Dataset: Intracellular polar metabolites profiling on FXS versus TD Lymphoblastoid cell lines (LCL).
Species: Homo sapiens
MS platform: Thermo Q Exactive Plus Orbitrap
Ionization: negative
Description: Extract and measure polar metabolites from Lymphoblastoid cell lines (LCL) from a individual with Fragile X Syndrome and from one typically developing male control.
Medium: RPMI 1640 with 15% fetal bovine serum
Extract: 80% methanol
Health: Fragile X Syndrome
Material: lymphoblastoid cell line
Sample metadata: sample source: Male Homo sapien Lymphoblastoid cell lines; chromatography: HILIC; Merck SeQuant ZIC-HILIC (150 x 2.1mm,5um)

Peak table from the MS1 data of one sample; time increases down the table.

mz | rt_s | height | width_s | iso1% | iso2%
302.101 | 477 | 6.6e4 | 10 | 10 | -
172.957 | 478 | 7.9e4 | 20 | - | -
78.958 | 478 | 6.6e4 | 27 | - | -
141.127 | 478 | 6.3e4 | 59 | - | -
319.099 | 478 | 4.9e4 | 9 | - | -
378.089 | 478 | 4.7e4 | 16 | - | -
277.059 | 479 | 4.6e4 | 7 | - | -
194.905 | 480 | 5.5e4 | 6 | - | -
133.991 | 480 | 5.3e4 | 23 | - | -
242.052 | 480 | 4.5e4 | 12 | - | -
116.927 | 481 | 1.4e5 | 31 | - | -
208.984 | 481 | 1.4e5 | 7 | - | -
181.965 | 481 | 6.6e4 | 6 | - | -
766.109 | 481 | 5.6e4 | 9 | - | -
404.105 | 481 | 5.1e4 | 15 | - | -
151.075 | 481 | 3.8e4 | 14 | - | -
203.020 | 481 | 3.8e4 | 6 | - | -
382.551 | 482 | 1.1e5 | 11 | 4 | -
335.096 | 483 | 6.7e4 | 13 | - | -
176.057 | 483 | 6.5e4 | 14 | - | -
149.035 | 483 | 4.9e4 | 6 | - | -
105.018 | 483 | 4.3e4 | 6 | - | -
176.082 | 483 | 4.0e4 | 7 | - | -
153.055 | 483 | 4.0e4 | 6 | - | -
325.126 | 483 | 6.1e4 | 7 | - | -
168.042 | 484 | 3.4e5 | 14 | - | -
297.973 | 484 | 8.9e4 | 7 | - | -
151.061 | 484 | 6.6e4 | 9 | - | -
436.113 | 484 | 6.4e4 | 10 | - | -
304.071 | 484 | 5.9e4 | 6 | - | -
385.147 | 484 | 5.6e4 | 7 | 8 | -
144.110 | 484 | 4.8e4 | 21 | - | -
137.096 | 484 | 4.4e4 | 14 | - | -
493.053 | 484 | 4.0e4 | 7 | - | -
292.059 | 484 | 2.0e5 | 10 | 6 | 4
273.000 | 484 | 7.7e4 | 9 | - | -
364.092 | 486 | 3.4e5 | 10 | 9 | 4
147.067 | 486 | 2.7e5 | 4 | - | -
112.050 | 486 | 2.1e5 | 26 | - | -
71.012 | 486 | 1.9e5 | 52 | - | -
138.066 | 486 | 1.7e5 | 20 | - | -
152.046 | 486 | 1.7e5 | 31 | - | -
471.071 | 486 | 1.4e5 | 9 | 15 | 5
160.062 | 486 | 1.4e5 | 9 | - | -
76.003 | 486 | 1.2e5 | 11 | - | -
199.073 | 486 | 7.5e4 | 10 | - | -
199.133 | 486 | 5.8e4 | 30 | - | -
199.097 | 486 | 5.7e4 | 27 | - | -
170.046 | 486 | 5.6e4 | 9 | - | -
94.040 | 486 | 5.4e4 | 6 | - | -
158.071 | 486 | 5.0e4 | 7 | - | -
215.056 | 486 | 5.0e4 | 10 | - | -
189.041 | 486 | 4.7e4 | 6 | - | -
207.088 | 486 | 4.6e4 | 6 | - | -
122.067 | 486 | 4.4e4 | 23 | - | -
313.113 | 486 | 4.2e4 | 10 | - | -
89.025 | 487 | 1.2e5 | 7 | - | -
231.099 | 487 | 6.6e4 | 14 | - | -
159.102 | 487 | 6.5e4 | 33 | - | -
125.899 | 487 | 5.6e4 | 17 | - | -
137.023 | 487 | 5.4e4 | 20 | - | -
115.058 | 487 | 5.3e4 | 7 | - | -
156.110 | 487 | 5.3e4 | 11 | - | -
172.105 | 487 | 4.7e4 | 16 | - | -
158.081 | 487 | 4.6e4 | 7 | - | -
138.859 | 487 | 3.9e4 | 7 | - | -
115.002 | 488 | 3.4e5 | 16 | - | -
145.066 | 488 | 1.1e5 | 14 | - | -
111.007 | 488 | 6.7e4 | 14 | - | -
73.568 | 488 | 6.4e4 | 6 | - | -
183.138 | 488 | 3.9e4 | 6 | - | -
329.125 | 488 | 3.7e4 | 37 | - | -
191.019 | 490 | 1.9e5 | 11 | - | -
123.993 | 490 | 1.6e5 | 10 | - | -
123.962 | 490 | 1.4e5 | 11 | - | -
123.998 | 490 | 1.4e5 | 11 | - | -
122.043 | 490 | 6.0e4 | 17 | - | -
182.963 | 490 | 5.2e4 | 10 | - | -
83.012 | 490 | 5.2e4 | 39 | - | -
241.012 | 490 | 5.0e4 | 11 | - | -
270.077 | 491 | 2.2e5 | 13 | - | -
787.118 | 491 | 2.2e5 | 10 | - | -
291.131 | 491 | 3.8e4 | 9 | - | -
343.082 | 493 | 3.3e5 | 10 | 9 | 4
146.058 | 493 | 2.1e5 | 11 | - | -
167.043 | 493 | 1.6e5 | 18 | - | -
149.986 | 493 | 1.2e5 | 10 | - | -
542.059 | 493 | 8.9e4 | 14 | 13 | -
101.071 | 493 | 8.3e4 | 13 | - | -
169.122 | 493 | 7.3e4 | 54 | - | -
81.952 | 493 | 7.2e4 | 10 | - | -
137.046 | 493 | 6.8e4 | 14 | - | -
151.075 | 493 | 5.2e4 | 11 | - | -
124.680 | 493 | 4.9e4 | 10 | - | -
104.024 | 493 | 4.1e4 | 6 | - | -
251.018 | 494 | 3.0e5 | 12 | 3 | -
125.003 | 494 | 2.8e5 | 14 | - | -
167.996 | 494 | 2.6e5 | 13 | - | -
76.969 | 494 | 2.3e5 | 109 | - | -
225.089 | 494 | 1.7e5 | 7 | 4 | -
228.089 | 494 | 1.6e5 | 7 | 4 | -
106.979 | 494 | 1.1e5 | 9 | - | -
241.084 | 494 | 1.1e5 | 6 | - | -
135.066 | 494 | 9.7e4 | 24 | - | -
624.067 | 494 | 8.8e4 | 12 | - | -
226.073 | 494 | 7.9e4 | 10 | - | -
148.061 | 494 | 6.9e4 | 7 | - | -
115.050 | 494 | 6.6e4 | 46 | - | -
230.068 | 494 | 6.2e4 | 10 | - | -
749.082 | 494 | 6.2e4 | 10 | - | -
251.026 | 494 | 5.9e4 | 4 | - | -
97.106 | 494 | 5.7e4 | 17 | - | -
215.093 | 494 | 5.1e4 | 10 | - | -
226.109 | 494 | 4.9e4 | 4 | - | -
257.116 | 494 | 4.0e4 | 11 | - | -
167.107 | 494 | 4.0e4 | 9 | - | -
499.052 | 494 | 2.3e5 | 12 | 11 | 18
257.078 | 494 | 1.1e5 | 9 | - | -
163.999 | 496 | 1.3e5 | 17 | - | -
250.026 | 496 | 1.2e5 | 13 | - | -
99.080 | 496 | 6.9e4 | 46 | - | -
147.067 | 497 | 2.6e5 | 4 | - | -
216.089 | 497 | 2.2e5 | 9 | - | -
160.051 | 497 | 2.0e5 | 9 | - | -
213.089 | 497 | 1.6e5 | 9 | - | -
183.067 | 497 | 1.2e5 | 7 | - | -
124.014 | 497 | 1.1e5 | 17 | - | -
178.061 | 497 | 1.1e5 | 9 | - | -
237.089 | 497 | 1.0e5 | 4 | - | -
521.035 | 497 | 1.0e5 | 14 | 11 | -
174.078 | 497 | 9.1e4 | 20 | - | -
199.062 | 497 | 8.3e4 | 6 | - | -
203.057 | 497 | 7.8e4 | 7 | - | -
240.089 | 497 | 7.4e4 | 9 | - | -
239.105 | 497 | 7.4e4 | 5 | - | -
223.073 | 497 | 6.2e4 | 16 | - | -
264.100 | 497 | 4.7e4 | 10 | - | -
126.030 | 497 | 3.8e4 | 6 | - | -
268.095 | 497 | 3.7e4 | 9 | - | -
374.037 | 497 | 4.2e4 | 14 | - | -
119.024 | 498 | 2.0e5 | 9 | - | -
174.066 | 498 | 1.2e5 | 9 | - | -
176.046 | 498 | 1.0e5 | 20 | - | -
159.030 | 498 | 7.9e4 | 10 | - | -
217.073 | 498 | 7.3e4 | 6 | - | -
227.105 | 498 | 6.0e4 | 10 | - | -
199.097 | 498 | 5.2e4 | 9 | - | -
266.116 | 498 | 4.9e4 | 10 | - | -
249.090 | 498 | 4.3e4 | 4 | - | -
151.039 | 498 | 4.3e4 | 16 | - | -
281.116 | 498 | 4.0e4 | 4 | - | -
396.006 | 500 | 1.2e5 | 10 | 20 | 26
135.029 | 500 | 9.6e4 | 13 | - | -
102.018 | 500 | 5.0e4 | 11 | - | -
313.071 | 500 | 4.9e4 | 7 | - | -
320.066 | 500 | 4.9e4 | 16 | - | -
119.034 | 500 | 4.3e4 | 14 | - | -
94.992 | 500 | 4.1e4 | 9 | - | -
418.001 | 500 | 8.0e4 | 7 | - | -
299.099 | 500 | 5.9e4 | 10 | - | -
543.002 | 500 | 4.0e4 | 9 | 32 | -
341.109 | 501 | 3.0e5 | 11 | 16 | 3
231.062 | 501 | 9.6e4 | 13 | - | -
487.179 | 501 | 6.3e4 | 11 | - | -
133.991 | 501 | 4.9e4 | 9 | - | -
90.932 | 501 | 4.4e4 | 19 | - | -
139.075 | 501 | 4.2e4 | 13 | - | -
114.018 | 503 | 3.6e5 | 19 | - | -
278.043 | 503 | 1.1e5 | 7 | - | -
150.030 | 503 | 1.1e5 | 4 | - | -
297.973 | 503 | 8.7e4 | 9 | 8 | -
170.046 | 503 | 5.5e4 | 16 | - | -
208.984 | 503 | 5.2e4 | 7 | - | -
137.096 | 503 | 4.2e4 | 19 | - | -
181.071 | 503 | 4.0e4 | 7 | - | -
167.107 | 503 | 3.8e4 | 11 | - | -
99.044 | 504 | 1.5e5 | 24 | - | -
153.027 | 504 | 7.7e4 | 7 | - | -
371.131 | 504 | 5.1e4 | 6 | - | -
377.086 | 504 | 1.8e5 | 9 | 15 | 32
404.105 | 504 | 1.7e5 | 8 | 12 | 4
473.163 | 504 | 9.2e4 | 8 | 21 | -
113.060 | 506 | 1.0e5 | 112 | - | -
125.899 | 506 | 8.2e4 | 17 | - | -
475.056 | 506 | 5.5e4 | 10 | - | -
144.974 | 506 | 4.7e4 | 7 | - | -
365.095 | 506 | 3.7e4 | 9 | - | -
275.054 | 506 | 2.1e5 | 7 | 10 | 38
453.074 | 506 | 1.3e5 | 10 | 15 | 9
239.077 | 506 | 5.3e4 | 9 | - | -
74.023 | 507 | 3.1e5 | 54 | - | -
71.012 | 507 | 1.9e5 | 7 | - | -
122.019 | 507 | 1.1e5 | 13 | - | -
302.073 | 507 | 9.5e4 | 7 | - | -
144.066 | 507 | 8.9e4 | 17 | - | -
122.975 | 507 | 8.2e4 | 24 | - | -
193.035 | 507 | 6.3e4 | 30 | - | -
127.039 | 507 | 5.8e4 | 33 | - | -
144.110 | 507 | 5.5e4 | 78 | - | -
156.110 | 507 | 4.8e4 | 14 | - | -
163.075 | 507 | 3.9e4 | 11 | - | -
193.123 | 507 | 3.8e4 | 10 | - | -
350.041 | 507 | 4.6e4 | 7 | - | -
175.024 | 508 | 3.3e5 | 11 | - | -
146.034 | 508 | 8.0e4 | 6 | - | -
197.118 | 508 | 3.9e4 | 6 | - | -
283.999 | 508 | 3.7e4 | 10 | - | -
635.145 | 509 | 1.6e5 | 9 | - | -
433.086 | 509 | 1.2e5 | 11 | - | -
406.002 | 509 | 5.2e4 | 10 | - | -
306.022 | 509 | 3.7e4 | 7 | - | -
131.035 | 510 | 2.9e5 | 7 | - | -
152.534 | 510 | 2.3e5 | 9 | - | -
261.073 | 510 | 1.9e5 | 10 | 13 | -
146.071 | 510 | 8.9e4 | 6 | - | -
116.024 | 510 | 6.9e4 | 7 | - | -
243.062 | 510 | 3.4e5 | 13 | 11 | -
254.078 | 510 | 4.9e4 | 9 | - | -
657.123 | 510 | 4.1e4 | 7 | - | -
123.901 | 511 | 2.5e5 | 56 | - | -
613.161 | 511 | 1.3e5 | 7 | 28 | -
122.028 | 511 | 1.1e5 | 20 | - | -
122.028 | 511 | 1.1e5 | 17 | - | -
151.061 | 511 | 5.9e4 | 7 | - | -
80.010 | 511 | 5.6e4 | 14 | - | -
305.045 | 511 | 5.3e4 | 12 | - | -
189.040 | 511 | 4.9e4 | 16 | - | -
72.992 | 511 | 4.5e4 | 13 | - | -
181.086 | 511 | 4.5e4 | 14 | - | -
194.905 | 511 | 4.1e4 | 16 | - | -
87.019 | 511 | 4.0e4 | 13 | - | -
172.142 | 511 | 3.8e4 | 6 | - | -
657.114 | 512 | 5.2e4 | 10 | 45 | -
475.113 | 512 | 4.2e4 | 10 | - | -
421.066 | 512 | 3.9e4 | 10 | - | -
272.089 | 513 | 3.3e5 | 13 | 11 | -
286.060 | 513 | 2.2e5 | 9 | 10 | -
170.996 | 513 | 1.6e5 | 20 | - | -
386.131 | 513 | 9.3e4 | 9 | - | -
125.899 | 513 | 8.0e4 | 11 | - | -
288.066 | 513 | 7.9e4 | 10 | - | -
302.056 | 513 | 6.3e4 | 11 | - | -
76.519 | 513 | 5.6e4 | 11 | - | -
253.050 | 513 | 4.9e4 | 9 | - | -
148.061 | 513 | 3.8e4 | 6 | - | -
166.017 | 513 | 3.7e4 | 7 | - | -
497.096 | 513 | 8.0e4 | 7 | - | -
475.099 | 513 | 6.6e4 | 10 | 48 | -
497.080 | 513 | 3.9e4 | 10 | 38 | 20
146.101 | 514 | 1.2e5 | 7 | - | -
96.976 | 514 | 9.8e4 | 106 | - | -
337.051 | 514 | 7.5e4 | 11 | - | -
304.061 | 514 | 6.6e4 | 11 | - | -
123.021 | 514 | 6.0e4 | 69 | - | -
232.084 | 514 | 4.6e4 | 17 | - | -
306.250 | 514 | 3.7e4 | 11 | - | -
521.133 | 514 | 4.7e4 | 7 | 23 | -
200.056 | 516 | 2.5e5 | 14 | - | -
78.958 | 516 | 2.4e5 | 6 | - | -
293.043 | 516 | 1.2e5 | 10 | - | -
245.971 | 516 | 1.1e5 | 10 | - | -
225.099 | 516 | 1.1e5 | 14 | 16 | -
250.093 | 516 | 9.9e4 | 9 | 21 | -
293.099 | 516 | 9.6e4 | 7 | - | -
382.101 | 516 | 7.3e4 | 8 | - | -
423.030 | 516 | 7.2e4 | 11 | - | -
127.896 | 516 | 5.6e4 | 13 | - | -
139.006 | 516 | 3.9e4 | 10 | - | -
321.130 | 516 | 3.8e4 | 11 | - | -
488.163 | 516 | 3.5e5 | 10 | 17 | 4
315.069 | 516 | 1.6e5 | 10 | 21 | -
337.063 | 516 | 1.3e5 | 10 | - | -
191.019 | 517 | 2.7e5 | 23 | - | -
183.970 | 517 | 9.9e4 | 9 | - | -
213.016 | 517 | 9.3e4 | 17 | - | -
110.984 | 517 | 8.9e4 | 10 | - | -
203.056 | 517 | 6.6e4 | 14 | - | -
156.066 | 517 | 5.7e4 | 20 | - | -
357.134 | 517 | 5.6e4 | 9 | - | -
349.019 | 517 | 5.5e4 | 9 | - | -
489.143 | 517 | 4.1e4 | 10 | - | -
556.165 | 517 | 3.9e4 | 7 | 19 | -
175.062 | 518 | 3.1e5 | 6 | - | -
189.077 | 518 | 2.9e5 | 4 | - | -
187.062 | 518 | 2.7e5 | 6 | - | -
93.008 | 518 | 2.6e5 | 4 | - | -
177.077 | 518 | 2.6e5 | 4 | - | -
160.051 | 518 | 2.4e5 | 4 | - | -
149.046 | 518 | 2.3e5 | 10 | - | -
172.062 | 518 | 2.3e5 | 4 | - | -
104.034 | 518 | 2.1e5 | 16 | - | -
184.062 | 518 | 1.9e5 | 9 | - | -
190.073 | 518 | 1.8e5 | 4 | - | -
144.056 | 518 | 1.7e5 | 4 | - | -
133.040 | 518 | 1.7e5 | 4 | - | -
119.024 | 518 | 1.6e5 | 4 | - | -
216.089 | 518 | 1.6e5 | 4 | - | -
213.089 | 518 | 1.5e5 | 4 | - | -
210.078 | 518 | 1.5e5 | 10 | - | -
158.046 | 518 | 1.5e5 | 4 | - | -
161.082 | 518 | 1.3e5 | 4 | - | -
120.019 | 518 | 1.3e5 | 4 | - | -
166.061 | 518 | 1.3e5 | 4 | - | -
201.077 | 518 | 1.3e5 | 16 | - | -
135.030 | 518 | 1.2e5 | 11 | - | -
186.025 | 518 | 1.2e5 | 16 | - | -
116.024 | 518 | 1.2e5 | 10 | - | -
243.100 | 518 | 1.2e5 | 3 | - | -
200.094 | 518 | 1.2e5 | 4 | - | -
212.094 | 518 | 1.2e5 | 4 | - | -
242.997 | 518 | 1.1e5 | 11 | - | -
108.055 | 518 | 1.0e5 | 6 | - | -
140.046 | 518 | 1.0e5 | 13 | - | -
226.073 | 518 | 9.3e4 | 3 | - | -
228.089 | 518 | 9.1e4 | 4 | - | -
237.089 | 518 | 9.1e4 | 4 | - | -
133.059 | 518 | 8.6e4 | 10 | - | -
178.061 | 518 | 8.6e4 | 4 | - | -
241.084 | 518 | 7.4e4 | 6 | - | -
183.067 | 518 | 7.3e4 | 14 | - | -
110.043 | 518 | 6.9e4 | 7 | - | -
223.073 | 518 | 6.9e4 | 4 | - | -
229.084 | 518 | 6.5e4 | 9 | - | -
224.094 | 518 | 6.4e4 | 4 | - | -
152.001 | 518 | 5.9e4 | 27 | - | -
239.105 | 518 | 5.8e4 | 10 | - | -
146.906 | 518 | 5.7e4 | 7 | - | -
226.084 | 518 | 5.6e4 | 4 | - | -
141.055 | 518 | 5.4e4 | 10 | - | -
126.018 | 518 | 5.2e4 | 10 | - | -
331.046 | 518 | 5.1e4 | 10 | - | -
227.105 | 518 | 5.1e4 | 6 | - | -
253.084 | 518 | 5.0e4 | 9 | - | -
151.075 | 518 | 5.0e4 | 10 | - | -
252.100 | 518 | 4.7e4 | 4 | - | -
251.105 | 518 | 4.6e4 | 4 | - | -
264.100 | 518 | 4.3e4 | 4 | - | -
240.100 | 518 | 4.3e4 | 4 | - | -
268.095 | 518 | 4.2e4 | 6 | - | -
246.099 | 518 | 4.1e4 | 3 | - | -
199.097 | 518 | 4.1e4 | 6 | - | -
331.055 | 518 | 4.0e4 | 13 | - | -
266.116 | 518 | 4.0e4 | 4 | - | -
295.228 | 518 | 3.9e4 | 82 | - | -
269.116 | 518 | 3.9e4 | 3 | - | -
271.095 | 518 | 3.8e4 | 3 | - | -
259.095 | 518 | 3.7e4 | 4 | - | -
383.084 | 519 | 3.7e4 | 11 | - | -
156.029 | 520 | 5.5e4 | 13 | - | -
498.133 | 520 | 4.4e4 | 10 | - | -
154.027 | 521 | 3.7e5 | 13 | - | -
267.072 | 521 | 3.1e5 | 13 | 9 | -
329.112 | 521 | 2.7e5 | 9 | 17 | -
95.979 | 521 | 1.5e5 | 109 | - | -
128.029 | 521 | 9.3e4 | 11 | - | -
172.105 | 521 | 5.1e4 | 10 | - | -
307.115 | 521 | 3.9e4 | 9 | - | -
127.039 | 523 | 7.2e4 | 14 | - | -
122.020 | 523 | 6.4e4 | 6 | - | -
351.094 | 523 | 4.2e4 | 11 | - | -
168.042 | 524 | 3.7e5 | 14 | - | -
101.059 | 524 | 3.6e5 | 34 | - | -
122.984 | 524 | 2.4e5 | 13 | - | -
152.011 | 524 | 2.3e5 | 14 | - | -
181.013 | 524 | 7.5e4 | 14 | - | -
218.035 | 524 | 5.9e4 | 9 | - | -
159.102 | 524 | 5.8e4 | 59 | - | -
156.110 | 524 | 5.2e4 | 14 | - | -
137.023 | 524 | 4.7e4 | 43 | - | -
280.036 | 524 | 4.6e4 | 13 | - | -
211.073 | 524 | 4.4e4 | 6 | - | -
108.044 | 524 | 4.1e4 | 17 | - | -
221.067 | 524 | 4.0e4 | 4 | - | -
301.066 | 524 | 1.6e5 | 9 | 11 | -
114.018 | 526 | 3.6e5 | 17 | - | -
122.035 | 526 | 3.1e5 | 14 | - | -
71.012 | 526 | 1.8e5 | 11 | - | -
95.960 | 526 | 1.7e5 | 11 | - | -
125.899 | 526 | 9.3e4 | 7 | - | -
315.096 | 526 | 8.3e4 | 9 | - | -
132.019 | 526 | 6.2e4 | 14 | - | -
155.070 | 526 | 5.4e4 | 32 | - | -
147.029 | 527 | 3.6e5 | 19 | - | -
300.049 | 527 | 2.7e5 | 11 | 17 | -
160.061 | 527 | 1.3e5 | 14 | - | -
174.088 | 527 | 1.1e5 | 11 | - | -
184.037 | 527 | 1.0e5 | 9 | - | -
131.082 | 527 | 7.8e4 | 14 | - | -
136.039 | 527 | 4.8e4 | 6 | - | -
207.955 | 527 | 4.5e4 | 6 | - | -
137.096 | 527 | 3.7e4 | 41 | - | -
154.011 | 528 | 1.9e5 | 11 | - | -
133.026 | 528 | 9.5e4 | 11 | - | -
89.042 | 528 | 8.4e4 | 14 | - | -
558.065 | 528 | 6.4e4 | 10 | 32 | -
287.050 | 529 | 3.3e5 | 7 | 8 | 2
205.960 | 530 | 9.5e4 | 11 | - | -
243.027 | 530 | 7.5e4 | 10 | - | -
265.057 | 530 | 5.7e4 | 14 | - | -
143.915 | 530 | 5.2e4 | 35 | - | -
